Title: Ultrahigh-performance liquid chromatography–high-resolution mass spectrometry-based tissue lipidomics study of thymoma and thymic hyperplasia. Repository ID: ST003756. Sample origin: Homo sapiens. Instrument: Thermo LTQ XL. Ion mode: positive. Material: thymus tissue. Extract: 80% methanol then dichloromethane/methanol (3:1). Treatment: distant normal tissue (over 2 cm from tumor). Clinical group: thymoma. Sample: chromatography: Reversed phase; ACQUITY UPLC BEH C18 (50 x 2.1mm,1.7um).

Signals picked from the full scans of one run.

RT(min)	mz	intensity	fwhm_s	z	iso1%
3.50	151.096	1.2e4	80	-	-
3.50	600.553	7.4e3	11	1	31
3.50	158.117	5.3e3	56	-	-
3.50	184.073	4.4e3	22	-	-
3.52	460.267	1.0e4	59	1	26
3.52	144.981	3.9e3	27	-	-
3.54	141.113	2.0e4	72	-	-
3.60	116.106	1.2e4	81	-	-
3.60	196.746	4.9e3	3	-	-
3.60	508.434	3.3e3	11	-	-
3.62	145.169	7.4e4	3	-	-
3.62	117.138	6.2e4	26	-	-
3.62	168.123	1.3e4	82	-	-
3.62	462.392	5.9e3	11	1	37
3.62	652.512	3.8e3	13	1	49
3.62	640.192	3.7e3	15	1	49
3.63	113.107	4.2e4	118	-	-
3.65	612.161	2.6e4	14	1	41
3.65	131.117	4.1e3	13	-	-
3.67	145.169	7.6e4	17	1	3
3.69	498.486	3.9e4	9	1	17
3.69	638.584	1.3e4	9	1	37
3.69	198.636	3.5e3	11	-	-
3.71	123.055	5.0e4	57	-	-
3.71	136.061	9.1e3	80	-	-
3.71	196.739	4.5e3	7	-	-
3.71	832.237	3.8e3	87	-	-
3.73	117.138	6.2e4	16	1	4
3.73	125.107	3.0e4	171	-	-
3.73	664.600	1.6e4	8	1	42
3.73	122.096	9.6e3	177	-	-
3.73	552.194	9.2e3	7	1	30
3.73	304.299	6.2e3	54	1	23
3.75	113.070	7.8e3	69	-	-
3.77	134.986	7.8e3	64	-	-
3.79	111.091	3.4e4	114	-	-
3.80	374.361	6.1e3	78	-	-
3.80	139.050	5.5e3	22	-	-
3.82	143.154	1.0e4	52	-	-
3.82	150.112	7.4e3	60	-	-
3.82	194.060	5.0e3	54	-	-
3.82	196.745	5.0e3	10	-	-
3.84	196.154	6.6e3	56	-	-
3.88	121.122	6.1e4	61	-	-
3.88	151.061	8.0e3	87	-	-
3.88	143.081	3.3e3	34	-	-
3.94	324.216	4.1e4	73	-	-
3.96	145.169	7.2e4	15	-	-
3.96	429.404	6.8e4	49	-	-
3.96	121.122	6.2e4	6	-	-
3.96	117.138	5.8e4	12	-	-
3.96	172.133	8.9e3	77	-	-
3.98	358.367	3.2e4	73	-	-
3.98	196.742	5.1e3	26	-	-
4.01	670.466	7.0e4	7	1	30
4.01	726.527	4.7e3	9	1	47
4.03	530.345	1.8e4	71	-	-
4.03	600.553	6.9e3	9	1	37
4.05	171.149	4.8e4	113	-	-
4.05	359.370	4.9e3	63	-	-
4.05	141.138	3.9e3	34	-	-
4.09	624.601	1.3e4	9	1	35
4.09	776.229	6.0e3	10	1	71
4.09	152.070	3.6e3	11	-	-
4.11	547.518	1.8e4	8	1	32
4.11	196.746	5.5e3	8	-	-
4.16	464.408	8.4e3	7	1	34
4.16	388.341	3.6e3	25	-	-
4.18	121.122	7.7e4	17	-	-
4.18	447.382	7.0e4	8	-	-
4.18	469.363	2.1e4	7	1	25
4.18	893.756	1.6e4	8	1	51
4.18	915.738	1.1e4	7	1	62
4.18	196.740	4.1e3	9	-	-
4.22	429.363	7.8e3	9	-	-
4.22	205.085	5.9e3	60	-	-
4.22	502.314	5.6e3	19	-	-
4.24	198.633	4.2e3	10	-	-
4.25	114.091	8.3e3	84	-	-
4.27	116.143	3.9e4	93	-	-
4.29	504.439	6.2e3	6	1	29
4.29	196.749	4.7e3	9	-	-
4.33	572.558	5.6e3	7	1	35
4.33	186.148	5.1e3	16	-	-
4.36	198.639	4.3e3	10	-	-
4.40	512.523	5.4e4	13	-	-
4.40	513.517	4.4e4	11	1	11
4.40	512.463	3.1e4	10	1	51
4.40	512.434	1.4e4	12	1	30
4.40	196.743	1.1e4	10	-	-
4.40	512.616	1.0e4	7	1	49
4.40	283.741	8.8e3	17	-	-
4.40	198.633	6.2e3	14	-	-
4.40	429.380	5.4e3	5	-	-
4.41	513.459	1.1e4	7	-	-
4.41	528.531	1.0e4	9	1	42
4.41	612.533	7.3e3	12	1	43
4.41	128.378	7.1e3	10	-	-
4.41	513.852	5.8e3	9	1	44
4.41	512.251	5.2e3	9	-	-
